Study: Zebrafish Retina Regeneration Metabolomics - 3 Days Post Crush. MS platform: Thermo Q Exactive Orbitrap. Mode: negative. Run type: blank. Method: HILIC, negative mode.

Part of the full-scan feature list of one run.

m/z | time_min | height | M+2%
119.975 | 12.82 | 4.4e4 | -
134.080 | 12.82 | 4.2e4 | -
288.899 | 12.82 | 3.0e4 | -
213.150 | 12.83 | 5.1e4 | -
130.040 | 12.83 | 4.4e4 | -
149.060 | 12.83 | 4.1e4 | -
141.030 | 12.83 | 3.9e4 | -
365.268 | 12.83 | 3.8e4 | -
141.055 | 12.83 | 3.5e4 | -
138.030 | 12.83 | 3.4e4 | -
192.911 | 12.83 | 3.2e4 | -
207.114 | 12.85 | 3.9e4 | -
242.873 | 12.85 | 3.5e4 | -
90.009 | 12.89 | 5.2e4 | -
202.906 | 12.90 | 1.2e5 | -
215.129 | 12.90 | 5.1e4 | -
113.925 | 12.90 | 4.1e4 | -
134.035 | 12.90 | 4.0e4 | -
170.939 | 12.90 | 3.8e4 | -
125.035 | 12.90 | 3.7e4 | -
117.003 | 12.90 | 3.1e4 | -
170.082 | 12.92 | 4.3e4 | -
110.975 | 12.92 | 3.5e4 | -
251.149 | 12.92 | 3.0e4 | -
243.010 | 12.94 | 2.0e5 | -
323.814 | 12.94 | 5.3e4 | -
122.024 | 12.94 | 5.0e4 | -
249.150 | 12.94 | 4.6e4 | -
87.019 | 12.94 | 4.2e4 | -
175.087 | 12.94 | 4.1e4 | -
217.003 | 12.94 | 3.5e4 | -
129.030 | 12.94 | 3.2e4 | -
172.106 | 12.96 | 4.3e4 | -
243.900 | 12.96 | 4.3e4 | -
179.902 | 12.96 | 4.0e4 | -
88.003 | 12.96 | 3.3e4 | -
97.971 | 12.97 | 1.8e5 | -
185.932 | 12.97 | 4.2e4 | -
187.134 | 12.97 | 4.1e4 | -
124.003 | 12.97 | 4.1e4 | -
130.058 | 12.97 | 3.7e4 | -
221.082 | 12.99 | 5.2e4 | -
146.053 | 12.99 | 4.0e4 | -
110.024 | 12.99 | 3.9e4 | -
105.045 | 12.99 | 3.4e4 | -
149.060 | 12.99 | 3.0e4 | -
160.954 | 13.01 | 3.8e4 | -
163.949 | 13.01 | 3.5e4 | -
158.917 | 13.03 | 5.6e4 | -
190.859 | 13.03 | 5.3e4 | -
215.981 | 13.03 | 4.7e4 | -
133.016 | 13.03 | 4.6e4 | -
195.087 | 13.03 | 3.6e4 | -
143.034 | 13.04 | 4.7e4 | -
191.092 | 13.06 | 3.9e4 | -
216.880 | 13.08 | 5.4e4 | -
236.871 | 13.08 | 4.9e4 | -
134.080 | 13.08 | 4.2e4 | -
116.947 | 13.10 | 4.5e4 | -
172.892 | 13.10 | 4.5e4 | -
148.023 | 13.10 | 4.0e4 | -
103.003 | 13.10 | 3.9e4 | -
194.111 | 13.10 | 3.8e4 | -
155.874 | 13.10 | 3.7e4 | -
390.295 | 13.10 | 3.7e4 | -
108.019 | 13.11 | 4.5e4 | -
220.147 | 13.11 | 3.6e4 | -
156.912 | 13.11 | 3.2e4 | -
215.859 | 13.13 | 4.1e4 | -
293.946 | 13.13 | 3.8e4 | -
207.114 | 13.13 | 3.5e4 | -
323.814 | 13.13 | 3.5e4 | -
264.951 | 13.13 | 2.9e4 | -
172.025 | 13.15 | 8.8e4 | -
141.020 | 13.15 | 7.1e4 | -
395.276 | 13.15 | 4.7e4 | -
353.217 | 13.15 | 4.2e4 | -
240.970 | 13.15 | 3.8e4 | -
351.135 | 13.15 | 3.6e4 | -
158.917 | 13.17 | 7.1e4 | -
158.958 | 13.17 | 6.3e4 | -
496.974 | 13.17 | 4.4e4 | -
350.851 | 13.17 | 4.1e4 | -
264.161 | 13.17 | 3.7e4 | -
218.895 | 13.17 | 3.7e4 | -
130.095 | 13.17 | 3.0e4 | -
158.945 | 13.18 | 5.7e4 | -
119.024 | 13.18 | 3.4e4 | -
162.019 | 13.18 | 3.3e4 | -
134.896 | 13.20 | 4.8e4 | -
148.095 | 13.20 | 4.1e4 | -
130.058 | 13.20 | 3.6e4 | -
88.003 | 13.20 | 3.3e4 | -
158.956 | 13.22 | 4.8e4 | -
168.890 | 13.22 | 3.7e4 | -
116.940 | 13.25 | 7.9e4 | -
173.081 | 13.25 | 6.4e4 | -
206.155 | 13.25 | 3.8e4 | -
150.067 | 13.25 | 3.7e4 | -
164.839 | 13.27 | 5.3e4 | -
178.062 | 13.27 | 5.0e4 | -
133.016 | 13.27 | 4.9e4 | -
166.993 | 13.29 | 4.9e4 | -
185.932 | 13.29 | 3.9e4 | -
105.045 | 13.29 | 3.4e4 | -
141.055 | 13.29 | 3.4e4 | -
90.009 | 13.31 | 4.0e4 | -
143.964 | 13.31 | 3.9e4 | -
172.830 | 13.32 | 4.6e4 | -
230.945 | 13.32 | 4.2e4 | -
170.090 | 13.32 | 3.8e4 | -
110.975 | 13.34 | 3.8e4 | -
163.949 | 13.34 | 3.7e4 | -
183.102 | 13.34 | 3.6e4 | -
190.859 | 13.36 | 4.8e4 | -
133.011 | 13.36 | 4.3e4 | -
197.154 | 13.36 | 3.9e4 | -
167.836 | 13.36 | 3.5e4 | -
207.946 | 13.36 | 3.0e4 | -
158.949 | 13.38 | 4.9e4 | -
218.895 | 13.38 | 4.4e4 | -
217.108 | 13.38 | 3.6e4 | -
156.912 | 13.38 | 3.5e4 | -
179.071 | 13.38 | 3.1e4 | -
110.035 | 13.39 | 3.7e4 | -
87.719 | 13.39 | 3.7e4 | -
116.915 | 13.41 | 7.6e4 | -
158.918 | 13.41 | 6.0e4 | -
117.926 | 13.41 | 4.4e4 | -
158.926 | 13.41 | 3.5e4 | -
88.003 | 13.41 | 3.5e4 | -
147.004 | 13.41 | 3.4e4 | -
239.068 | 13.41 | 3.2e4 | -
94.004 | 13.43 | 4.9e4 | -
164.895 | 13.43 | 3.4e4 | -
258.845 | 13.45 | 4.0e4 | -
116.024 | 13.45 | 3.4e4 | -
375.180 | 13.45 | 3.3e4 | -
249.150 | 13.46 | 4.5e4 | -
97.930 | 13.46 | 3.7e4 | -
186.158 | 13.46 | 3.6e4 | -
121.039 | 13.48 | 4.8e4 | -
104.024 | 13.48 | 4.6e4 | -
215.877 | 13.48 | 4.0e4 | -
394.282 | 13.48 | 3.3e4 | -
220.147 | 13.48 | 3.3e4 | -
265.076 | 13.48 | 2.7e4 | -
337.237 | 13.50 | 4.2e4 | -
161.935 | 13.50 | 3.9e4 | -
124.003 | 13.50 | 3.6e4 | -
336.797 | 13.50 | 3.6e4 | -
195.087 | 13.50 | 3.5e4 | -
155.874 | 13.50 | 3.2e4 | -
208.098 | 13.50 | 3.2e4 | -
119.993 | 13.52 | 4.6e4 | -
150.067 | 13.52 | 4.3e4 | -
353.217 | 13.53 | 3.7e4 | -
87.019 | 13.55 | 4.1e4 | -
194.111 | 13.55 | 3.8e4 | -
160.954 | 13.55 | 3.0e4 | -
202.906 | 13.57 | 9.7e4 | -
88.987 | 13.57 | 3.9e4 | -
167.065 | 13.57 | 3.7e4 | -
172.106 | 13.57 | 3.4e4 | -
134.035 | 13.59 | 3.5e4 | -
80.011 | 13.60 | 4.5e4 | -
429.052 | 13.60 | 4.1e4 | -
122.975 | 13.60 | 3.6e4 | -
230.945 | 13.62 | 4.2e4 | -
110.035 | 13.64 | 3.3e4 | -
323.814 | 13.64 | 2.9e4 | -
228.205 | 13.65 | 4.5e4 | -
158.950 | 13.65 | 4.0e4 | -
264.951 | 13.65 | 3.9e4 | -
187.884 | 13.65 | 3.8e4 | -
202.906 | 13.67 | 1.0e5 | -
159.935 | 13.67 | 4.7e4 | -
130.058 | 13.67 | 3.9e4 | -
87.721 | 13.67 | 3.8e4 | -
350.851 | 13.67 | 3.8e4 | -
119.024 | 13.67 | 3.8e4 | -
162.019 | 13.67 | 3.6e4 | -
149.060 | 13.67 | 3.5e4 | -
131.019 | 13.69 | 4.7e4 | -
158.925 | 13.69 | 4.3e4 | -
110.975 | 13.69 | 3.9e4 | -
375.180 | 13.69 | 3.7e4 | -
226.109 | 13.69 | 3.7e4 | -
289.897 | 13.69 | 3.6e4 | -
177.913 | 13.69 | 3.5e4 | -
251.149 | 13.69 | 3.4e4 | -
220.147 | 13.69 | 3.4e4 | -
164.839 | 13.71 | 7.1e4 | -
215.017 | 13.71 | 5.4e4 | -
90.009 | 13.71 | 4.5e4 | -
260.863 | 13.71 | 4.2e4 | -
170.082 | 13.71 | 4.0e4 | -
177.884 | 13.71 | 3.1e4 | -
158.945 | 13.72 | 6.4e4 | -
158.946 | 13.72 | 5.1e4 | -
